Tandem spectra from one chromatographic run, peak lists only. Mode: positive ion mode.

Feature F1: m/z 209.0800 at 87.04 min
++++ > 50 %: m/z 149.0007; 191.0539
+++ 20–50 %: m/z 166.9758
++ 5–20 %: m/z 151.1758; 152.0640
+ ≤ 5 %: m/z 153.0428; 181.1335; 192.1336

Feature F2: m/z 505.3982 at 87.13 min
++++ > 50 %: m/z 487.4051
+++ 20–50 %: m/z 283.1909; 420.2538; 445.5062; 446.8991; 488.3193; 496.6804
++ 5–20 %: m/z 235.2543; 264.1672; 281.1597; 314.9951; 332.2789; 336.1076; 375.3492; 405.4908; 421.0770; 431.3571; 435.3214; 442.3673; 463.1805; 489.0722; 497.4699

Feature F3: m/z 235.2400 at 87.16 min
++++ > 50 %: m/z 118.0907
+++ 20–50 %: m/z 178.1349
++ 5–20 %: m/z 132.0763; 138.1066; 193.0498; 217.2077
+ ≤ 5 %: m/z 175.0281; 218.1546

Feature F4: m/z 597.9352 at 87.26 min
++++ > 50 %: m/z 513.0936; 538.0941; 540.1664; 579.6418; 580.6340; 581.6022
+++ 20–50 %: m/z 537.3970; 539.1703; 546.9337; 555.3969
++ 5–20 %: m/z 255.2129; 369.2734; 370.1962; 407.4718; 409.3393; 473.4895; 475.4832; 524.6158; 553.9463; 562.3781; 568.8121; 589.6276

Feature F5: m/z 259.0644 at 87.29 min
++++ > 50 %: m/z 162.0894; 185.1680
+++ 20–50 %: m/z 198.1578; 199.1585; 202.2599; 217.1329; 241.1339
++ 5–20 %: m/z 98.1212; 104.0884; 156.0965; 174.0847; 200.0678; 201.1335; 203.0888; 213.1125; 224.1554; 229.0301; 242.1817
+ ≤ 5 %: m/z 76.1091; 145.1422; 163.0886; 211.0906

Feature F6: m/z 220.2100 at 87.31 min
++++ > 50 %: m/z 160.0700; 163.1507; 178.1057; 203.1214
+++ 20–50 %: m/z 120.9239; 136.1538; 161.0033; 164.1481; 177.2127; 179.0204; 193.1162; 202.1430
++ 5–20 %: m/z 139.1021; 147.1061; 149.1241; 150.0769; 162.1732; 172.9557; 174.1330; 176.1566; 191.2156; 192.1632

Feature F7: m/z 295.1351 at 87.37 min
++++ > 50 %: m/z 238.2327; 277.2916
+++ 20–50 %: m/z 196.2518; 237.1725; 278.2132
++ 5–20 %: m/z 141.1111; 178.1957; 180.2169; 181.1567; 182.2178; 207.1511; 220.2664; 235.1809; 239.2575; 251.2050; 253.2534
+ ≤ 5 %: m/z 123.1414; 161.0535; 193.1140; 221.1351; 267.1423

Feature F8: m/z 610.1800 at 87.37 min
++++ > 50 %: m/z 355.0689
+++ 20–50 %: m/z 221.0836; 285.0087; 299.0608
++ 5–20 %: m/z 149.0445; 167.0549; 239.0942; 281.0503; 297.3332; 353.3961; 400.9835; 415.0349; 418.9939; 591.6613
+ ≤ 5 %: m/z 296.3303; 344.9756; 352.3925

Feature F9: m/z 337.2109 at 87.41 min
++++ > 50 %: m/z 319.1915
+++ 20–50 %: m/z 277.2672; 320.2266
++ 5–20 %: m/z 179.0229; 205.1438; 209.1896; 214.7996; 225.2871; 253.1563; 265.2210; 276.1563; 279.2592; 280.3247; 291.3113; 293.3515; 295.2855; 301.2982
+ ≤ 5 %: m/z 112.8933; 233.1842; 235.2091; 241.2914; 261.2428

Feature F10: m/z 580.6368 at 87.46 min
++++ > 50 %: m/z 562.6198; 563.6426
++ 5–20 %: m/z 300.9345; 302.0783; 495.4013; 496.3270; 520.4543; 522.4687; 537.8285; 564.5150; 572.2016
+ ≤ 5 %: m/z 438.2588; 481.1677; 493.3221; 521.3485; 546.5126; 571.2951

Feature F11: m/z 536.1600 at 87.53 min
++++ > 50 %: m/z 299.0610; 476.8691
+++ 20–50 %: m/z 149.0446; 281.0505; 415.0356; 417.8560
++ 5–20 %: m/z 167.0551; 221.0839; 223.0632; 302.9078; 320.9186; 322.9142; 341.0166; 344.9759; 358.8427; 359.0274; 433.8510; 434.8593; 451.8617; 476.7575; 503.1071
+ ≤ 5 %: m/z 239.0940

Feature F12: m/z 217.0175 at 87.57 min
++++ > 50 %: m/z 157.1683; 176.0267; 199.1899
+++ 20–50 %: m/z 158.0394; 198.2448
++ 5–20 %: m/z 115.0478; 143.0518; 155.0749; 156.2000; 159.2014; 172.1851; 173.1153; 174.0880; 175.0834; 189.0594; 200.1729
+ ≤ 5 %: m/z 89.0876; 113.0940; 171.1253; 180.9949

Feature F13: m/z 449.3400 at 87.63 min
++++ > 50 %: m/z 431.3582
+++ 20–50 %: m/z 291.2084; 389.2987
++ 5–20 %: m/z 86.0178; 141.1033; 142.1794; 143.1417; 263.2970; 289.9772; 308.1162; 309.2009; 345.2311; 349.2197; 364.1647; 365.1668; 390.3088; 391.2849; 407.1796; 420.4273; 432.4577; 433.1897
+ ≤ 5 %: m/z 179.0647

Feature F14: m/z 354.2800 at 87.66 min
++++ > 50 %: m/z 103.0472; 175.0918
+++ 20–50 %: m/z 118.0916; 337.2890

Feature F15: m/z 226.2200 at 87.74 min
++++ > 50 %: m/z 166.0132; 167.1430; 208.1719
+++ 20–50 %: m/z 209.2314
++ 5–20 %: m/z 100.1254; 125.1661; 126.1604; 128.1143; 150.1034; 164.0743; 168.1031; 169.2010; 184.1428; 185.0175; 207.1959
+ ≤ 5 %: m/z 124.0904; 127.0965; 138.1573; 154.1888; 170.1405

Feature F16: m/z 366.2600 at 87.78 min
++++ > 50 %: m/z 154.1199

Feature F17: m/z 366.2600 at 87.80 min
++++ > 50 %: m/z 309.0662; 348.3627; 349.3406
+++ 20–50 %: m/z 281.2805
++ 5–20 %: m/z 154.0675; 195.1788; 202.1619; 204.2618; 217.2396; 224.2603; 227.1446; 240.1817; 247.3060; 262.1744; 282.1877; 307.3380; 308.2172; 311.3215; 321.3082; 322.2118; 324.2971; 330.2031

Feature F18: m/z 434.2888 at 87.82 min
++++ > 50 %: m/z 322.9395; 416.3345; 417.2318
+++ 20–50 %: m/z 290.2898; 320.9567; 335.2247; 349.0387; 374.3113; 376.1459
++ 5–20 %: m/z 141.1882; 178.0638; 276.2123; 308.3832; 324.9765; 350.0382; 373.6708; 375.1171; 376.8715; 390.2348; 391.2203; 399.3736; 417.8328

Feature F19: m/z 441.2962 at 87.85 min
++++ > 50 %: m/z 381.3109; 423.4479
+++ 20–50 %: m/z 185.0687; 283.3259; 315.2226; 357.2310; 383.1848; 424.4059
++ 5–20 %: m/z 129.1227; 217.1707; 257.9210; 259.1925; 269.1822; 311.2454; 334.3123; 356.2226; 363.4348; 367.3111; 382.3141; 397.3701; 399.4584; 405.4371

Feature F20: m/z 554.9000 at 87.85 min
++++ > 50 %: m/z 297.3332; 298.3374; 385.1801; 536.5984
+++ 20–50 %: m/z 133.0854; 296.3289; 313.1797; 442.2662; 467.2478
++ 5–20 %: m/z 160.9354; 213.9506; 248.2928; 461.1209; 500.8865

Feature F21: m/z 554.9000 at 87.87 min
++++ > 50 %: m/z 537.7368
+++ 20–50 %: m/z 536.6600
++ 5–20 %: m/z 313.2964; 314.2303; 469.4926; 470.3809; 494.3368; 495.4697; 497.2554; 512.3333; 538.6361
+ ≤ 5 %: m/z 339.1945; 361.2313; 473.2963; 481.3873; 496.3106; 510.4004; 511.1974; 513.2985

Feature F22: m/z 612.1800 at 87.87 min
++++ > 50 %: m/z 355.0691; 357.0665
+++ 20–50 %: m/z 149.0446; 221.0841; 285.0091; 356.0704
++ 5–20 %: m/z 167.0554; 222.0840; 223.0801; 239.0951; 241.0915; 281.0507; 283.0473; 286.0092; 287.0066; 299.0611; 300.0635; 301.0581; 346.9742; 402.9805; 417.0334; 420.9917

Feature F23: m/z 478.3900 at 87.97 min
++++ > 50 %: m/z 360.8381; 419.8514
+++ 20–50 %: m/z 322.9138
++ 5–20 %: m/z 263.9006; 281.9117; 304.9036; 359.8417; 418.8546
+ ≤ 5 %: m/z 437.8640

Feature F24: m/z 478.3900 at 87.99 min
++++ > 50 %: m/z 393.1346; 419.0754; 420.0302; 460.2562; 461.3016
+++ 20–50 %: m/z 337.6554; 357.2209; 393.9749; 418.0139; 421.2273
++ 5–20 %: m/z 179.0793; 292.8782; 296.2591; 402.3540; 405.3224; 415.1645; 436.3596; 442.5183; 443.4259; 450.3114; 462.2525; 469.5210

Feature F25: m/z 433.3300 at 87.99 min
++++ > 50 %: m/z 98.9840
+++ 20–50 %: m/z 208.9522; 210.9496
++ 5–20 %: m/z 149.0231; 154.1191; 238.9992; 320.9154
+ ≤ 5 %: m/z 106.9071; 259.9650; 289.7921; 342.2990; 392.8452

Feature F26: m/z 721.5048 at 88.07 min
++++ > 50 %: m/z 184.0730
++ 5–20 %: m/z 147.0625; 186.0855; 326.9608; 380.3369; 435.1414; 499.0939; 606.8985
+ ≤ 5 %: m/z 250.2920

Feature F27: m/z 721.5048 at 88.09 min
++++ > 50 %: m/z 703.8152
+++ 20–50 %: m/z 184.0490; 595.4052; 636.2053; 637.3326; 661.5697; 663.6926; 677.5720; 702.7513; 704.7697
++ 5–20 %: m/z 580.6622; 581.6992; 589.2670; 593.5870; 606.5819; 613.7350; 623.6077; 635.3868; 660.8646; 662.7335; 686.9359; 706.3632

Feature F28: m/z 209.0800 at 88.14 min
++++ > 50 %: m/z 148.9997; 166.9783; 191.0491
+++ 20–50 %: m/z 152.1201
++ 5–20 %: m/z 151.1650; 167.8861; 192.0554
+ ≤ 5 %: m/z 149.8797; 153.0730

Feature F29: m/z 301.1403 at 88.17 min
++++ > 50 %: m/z 240.2303; 243.1802; 245.1828
+++ 20–50 %: m/z 140.0834; 149.0465; 179.1094; 185.1724; 191.1634; 201.1122; 237.1652; 255.2907; 259.1669; 284.1933
++ 5–20 %: m/z 111.1231; 134.0981; 171.1252; 199.1538; 212.1491; 221.2280; 225.0165; 241.2791; 273.0494

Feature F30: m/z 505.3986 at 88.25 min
++++ > 50 %: m/z 487.4136
+++ 20–50 %: m/z 420.0910; 488.3625; 496.9338
++ 5–20 %: m/z 227.1215; 263.2487; 283.1530; 327.2590; 351.3313; 355.0978; 405.3122; 417.2794; 420.9656; 445.3185; 446.1819; 447.2450; 448.3494; 462.3679; 463.7462; 473.7058; 489.3366; 497.5463

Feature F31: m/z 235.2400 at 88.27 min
++++ > 50 %: m/z 118.1383
+++ 20–50 %: m/z 178.2011
++ 5–20 %: m/z 138.1674; 193.0124; 217.1747
+ ≤ 5 %: m/z 175.2238; 218.2125

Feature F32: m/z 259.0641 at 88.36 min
++++ > 50 %: m/z 162.1452; 185.2031; 198.1995; 241.2708
+++ 20–50 %: m/z 200.1347; 202.2215; 217.1320; 229.1662; 242.2586
++ 5–20 %: m/z 123.1566; 135.0305; 156.1639; 163.0783; 175.1700; 211.2378; 212.0301; 214.1905; 216.2188; 230.1162; 231.0993; 240.2946
+ ≤ 5 %: m/z 193.1189

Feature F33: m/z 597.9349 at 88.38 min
++++ > 50 %: m/z 513.1893; 537.6662; 580.5178; 581.5916
+++ 20–50 %: m/z 538.6435; 540.4512; 579.4252
++ 5–20 %: m/z 255.2504; 369.1594; 407.3642; 425.3348; 462.0073; 478.1949; 482.2310; 512.4154; 523.4238; 534.8364; 539.6548; 554.5001; 561.2391; 567.7996; 570.2145

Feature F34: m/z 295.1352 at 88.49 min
++++ > 50 %: m/z 238.2258; 277.2467
+++ 20–50 %: m/z 196.2429
++ 5–20 %: m/z 179.1979; 197.2245; 220.2609; 235.1501; 237.2620; 239.1689
+ ≤ 5 %: m/z 154.0598; 163.1018; 195.1093; 207.1757; 225.2509; 251.2167

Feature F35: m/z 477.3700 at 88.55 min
++++ > 50 %: m/z 459.2839; 460.3121
+++ 20–50 %: m/z 417.2209; 419.2552
++ 5–20 %: m/z 123.1144; 179.1899; 359.0911; 392.0948; 393.2739; 403.2625; 418.2182; 420.2907; 433.3969; 435.2436; 441.3340; 461.4624; 462.7961; 469.3537
+ ≤ 5 %: m/z 221.1594; 329.2522; 367.1708; 449.5152

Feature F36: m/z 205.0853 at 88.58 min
++++ > 50 %: m/z 163.0088
+++ 20–50 %: m/z 149.0641; 187.1071; 188.0956
++ 5–20 %: m/z 104.0465; 105.1422; 144.1359; 146.0093; 146.9590; 148.1239; 162.1302; 163.9321
+ ≤ 5 %: m/z 195.0251

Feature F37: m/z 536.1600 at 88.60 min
++++ > 50 %: m/z 299.0609; 476.8689
+++ 20–50 %: m/z 149.0445; 281.0503; 415.0354; 417.8558
++ 5–20 %: m/z 167.0550; 221.0841; 223.0631; 302.9080; 320.9185; 322.9140; 341.0168; 344.9758; 358.8430; 359.0275; 433.8500; 434.8584; 451.8614; 476.7575; 503.1059
+ ≤ 5 %: m/z 239.0946

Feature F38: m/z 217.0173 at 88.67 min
++++ > 50 %: m/z 157.1230; 176.0571
+++ 20–50 %: m/z 158.0451; 173.1794
++ 5–20 %: m/z 115.0780; 156.1688; 161.2069; 171.2210; 174.1389; 175.1117; 199.1701; 200.1800
+ ≤ 5 %: m/z 155.0291; 159.1568; 159.9168; 183.0913

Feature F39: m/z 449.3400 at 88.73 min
++++ > 50 %: m/z 431.4099
+++ 20–50 %: m/z 291.2179; 364.3258; 389.0969; 391.2376
++ 5–20 %: m/z 99.0204; 141.1309; 142.1061; 289.0858; 290.1370; 309.1777; 361.4449; 365.1456; 385.2626; 386.3144; 389.9534; 403.4297; 407.2864; 413.4126; 432.3034; 433.2725; 440.7130

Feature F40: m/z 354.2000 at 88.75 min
++++ > 50 %: m/z 103.0675; 118.1071; 175.0841
+++ 20–50 %: m/z 337.2789

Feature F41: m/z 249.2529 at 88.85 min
++++ > 50 %: m/z 132.1380
+++ 20–50 %: m/z 118.1224
+ ≤ 5 %: m/z 192.1378

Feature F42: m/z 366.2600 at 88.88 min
++++ > 50 %: m/z 154.1199
+++ 20–50 %: m/z 90.0784; 144.0276; 268.2996; 284.2934; 312.0843; 321.7759; 330.2017

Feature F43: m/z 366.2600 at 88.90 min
++++ > 50 %: m/z 306.1267; 348.2711; 349.2963
+++ 20–50 %: m/z 304.1458; 305.0981; 308.8873; 324.3276; 330.3878
++ 5–20 %: m/z 132.1115; 141.9912; 154.1149; 170.0641; 179.1120; 221.1300; 227.0237; 265.1343; 281.1958; 320.2439; 321.3546; 322.2632; 323.1072; 331.2698

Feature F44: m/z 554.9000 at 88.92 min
++++ > 50 %: m/z 537.7148
+++ 20–50 %: m/z 536.4818
++ 5–20 %: m/z 314.2003; 469.7486; 470.4321; 494.5129; 495.3792; 497.1988; 538.6990
+ ≤ 5 %: m/z 297.1992; 313.2226; 373.2557; 437.8684; 496.4182; 512.3568; 519.4186

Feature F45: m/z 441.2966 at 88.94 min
++++ > 50 %: m/z 357.1830; 423.2791
+++ 20–50 %: m/z 185.0758; 315.1689; 356.1129; 381.3047; 399.4069; 424.3376
++ 5–20 %: m/z 129.0402; 209.2292; 213.1164; 269.2136; 283.2851; 301.3134; 354.3363; 367.2046; 382.2225; 383.2042; 395.1611; 406.4449; 432.3352; 432.9400

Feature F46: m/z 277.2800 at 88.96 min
++++ > 50 %: m/z 146.1633
+++ 20–50 %: m/z 132.0988
++ 5–20 %: m/z 180.2333; 216.9818; 220.2640; 259.2654; 260.2527
+ ≤ 5 %: m/z 193.0259; 203.1153; 219.1299; 221.1687; 235.1575

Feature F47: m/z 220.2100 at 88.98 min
++++ > 50 %: m/z 160.0539; 203.0732
+++ 20–50 %: m/z 164.1942; 178.1465; 179.0269
++ 5–20 %: m/z 84.0308; 121.0269; 146.1525; 159.1422; 161.0724; 163.1244; 177.1780
+ ≤ 5 %: m/z 149.0002; 165.0808

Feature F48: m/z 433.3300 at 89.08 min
++++ > 50 %: m/z 98.9841
+++ 20–50 %: m/z 208.9527; 210.9502
++ 5–20 %: m/z 149.0231; 154.1200; 238.9986
+ ≤ 5 %: m/z 106.8979; 106.9016; 212.9458; 285.9530; 403.1994; 425.5125; 427.0484

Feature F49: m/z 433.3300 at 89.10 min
++++ > 50 %: m/z 275.1583; 289.2408; 320.9343; 322.9839
+++ 20–50 %: m/z 141.0589; 293.3304; 307.2028; 375.1173; 416.3014
++ 5–20 %: m/z 99.0730; 123.1425; 154.1464; 155.1629; 211.0795; 269.1288; 315.0968; 319.0630; 322.0430; 329.1689; 348.1443; 349.1697; 373.2512

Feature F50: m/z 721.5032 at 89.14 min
++++ > 50 %: m/z 184.0730
++ 5–20 %: m/z 105.0525; 106.9071; 165.0177; 185.0773; 368.9659; 371.1407; 463.7317; 469.2018; 555.6766; 573.2884; 629.1047; 634.2895
+ ≤ 5 %: m/z 178.9081; 188.8570

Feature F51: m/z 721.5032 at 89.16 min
++++ > 50 %: m/z 595.4425; 703.7340; 704.7722
+++ 20–50 %: m/z 184.0924; 437.2861; 442.2734; 576.5768; 596.2441; 597.6416; 623.5844; 636.2181; 661.5388; 662.9746; 663.5920; 677.4807; 702.8577; 712.0372
++ 5–20 %: m/z 551.6586; 580.9126; 589.3385; 617.5300; 692.6901

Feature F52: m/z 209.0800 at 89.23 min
++++ > 50 %: m/z 149.0347; 191.1235
+++ 20–50 %: m/z 167.0330
++ 5–20 %: m/z 152.1504; 192.0438
+ ≤ 5 %: m/z 137.8999

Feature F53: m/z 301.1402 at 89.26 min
++++ > 50 %: m/z 240.1950; 283.2390
+++ 20–50 %: m/z 240.9120; 245.1314; 255.2207; 259.2243; 265.2221
++ 5–20 %: m/z 140.1681; 151.1921; 165.1735; 170.1172; 170.9513; 180.0835; 202.0505; 212.1405; 217.8236; 225.1779; 227.0814; 243.2188; 256.0220; 257.9960; 267.2785

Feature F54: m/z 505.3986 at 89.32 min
++++ > 50 %: m/z 487.4243
+++ 20–50 %: m/z 420.7651; 445.3282; 447.1630; 488.2804; 497.1695
++ 5–20 %: m/z 174.0891; 209.0982; 283.0518; 343.2119; 355.2303; 374.2879; 387.1711; 388.2119; 405.7644; 417.2429; 431.2834; 446.1698; 448.3188; 459.4116; 469.6753; 473.4315

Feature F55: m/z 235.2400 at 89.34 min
++++ > 50 %: m/z 118.1346
+++ 20–50 %: m/z 138.1339; 178.1640
++ 5–20 %: m/z 193.0536
+ ≤ 5 %: m/z 175.2159; 217.1424

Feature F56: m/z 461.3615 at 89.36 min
++++ > 50 %: m/z 141.1156; 289.2165; 303.1968; 443.3811; 444.3155
+++ 20–50 %: m/z 99.1231; 307.1700; 321.2248; 376.1351; 377.1541; 401.1897; 403.3206; 453.0732
++ 5–20 %: m/z 267.1520; 359.3062; 385.4126; 387.2121; 402.2638; 404.2122; 405.2970; 418.0460; 419.3220

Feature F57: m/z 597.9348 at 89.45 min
++++ > 50 %: m/z 513.3697; 538.1914; 579.6637; 580.5498; 581.4958
+++ 20–50 %: m/z 537.3989; 539.2980; 540.1760; 577.4327
++ 5–20 %: m/z 195.1218; 197.1294; 224.1264; 229.2694; 235.2887; 379.7207; 415.3910; 480.4609; 483.4425; 498.2428; 512.3298; 562.8063; 588.4390

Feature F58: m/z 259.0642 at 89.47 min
++++ > 50 %: m/z 162.1602; 185.1190; 217.1327; 241.2895
+++ 20–50 %: m/z 198.2333; 200.1677; 202.2050; 229.2233; 242.2059
++ 5–20 %: m/z 109.1145; 125.1597; 129.1267; 144.1191; 157.0392; 170.1681; 180.1491; 181.0837; 187.1790; 201.1956; 224.2316
+ ≤ 5 %: m/z 162.7940; 176.9853

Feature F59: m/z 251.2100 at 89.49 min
++++ > 50 %: m/z 154.1088
+++ 20–50 %: m/z 194.1657; 233.1730
++ 5–20 %: m/z 117.0679; 124.1154; 134.1177; 138.1841; 175.1827; 179.1749; 180.1278; 191.1584; 193.1853; 209.0807; 234.2168
+ ≤ 5 %: m/z 132.1293; 205.1789; 207.2109; 223.1414

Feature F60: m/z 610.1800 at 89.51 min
++++ > 50 %: m/z 355.0693
+++ 20–50 %: m/z 221.0840; 285.0090; 299.0609
++ 5–20 %: m/z 149.0445; 167.0553; 239.0944; 281.0507; 400.9836; 415.0355; 418.9939; 591.6616
+ ≤ 5 %: m/z 296.3309; 297.3340; 344.9756; 352.3916; 353.3964

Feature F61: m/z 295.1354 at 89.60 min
++++ > 50 %: m/z 238.1817; 277.2275
+++ 20–50 %: m/z 196.2277; 278.2203
++ 5–20 %: m/z 138.0369; 139.1137; 140.0757; 141.0763; 180.0941; 182.1919; 195.1898; 219.0425; 235.1811; 236.9768; 253.1969
+ ≤ 5 %: m/z 98.0980; 125.0486; 163.1544; 178.1374; 193.2249; 252.2518; 263.3113

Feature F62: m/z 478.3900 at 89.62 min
++++ > 50 %: m/z 419.8512
+++ 20–50 %: m/z 322.9138; 360.8380
++ 5–20 %: m/z 263.9008; 304.9030; 418.8546
+ ≤ 5 %: m/z 437.8600

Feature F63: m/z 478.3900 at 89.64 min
++++ > 50 %: m/z 420.0720; 460.3242; 461.4384
+++ 20–50 %: m/z 360.9709; 393.3619
++ 5–20 %: m/z 294.2043; 347.3220; 360.0382; 394.2172; 397.1375; 406.2441; 415.3770; 417.3199; 419.3413; 421.4741; 432.2990; 433.2366; 434.3449; 443.3501; 446.3559; 450.3075; 469.6502

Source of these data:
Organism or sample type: Homo sapiens
Acquired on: LTQ Orbitrap Velos
Run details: method: lipidomics, positive mode, LTQ Orbitrap Velos, HSS T3 column; material: primary human airway epithelial cells; treatment: mock infection; extract: MPLEx chloroform/methanol, organic phase; time: 48 h
Title: Primary human airway epithelial cells lipidome response to an icMERS coronavirus
Accession: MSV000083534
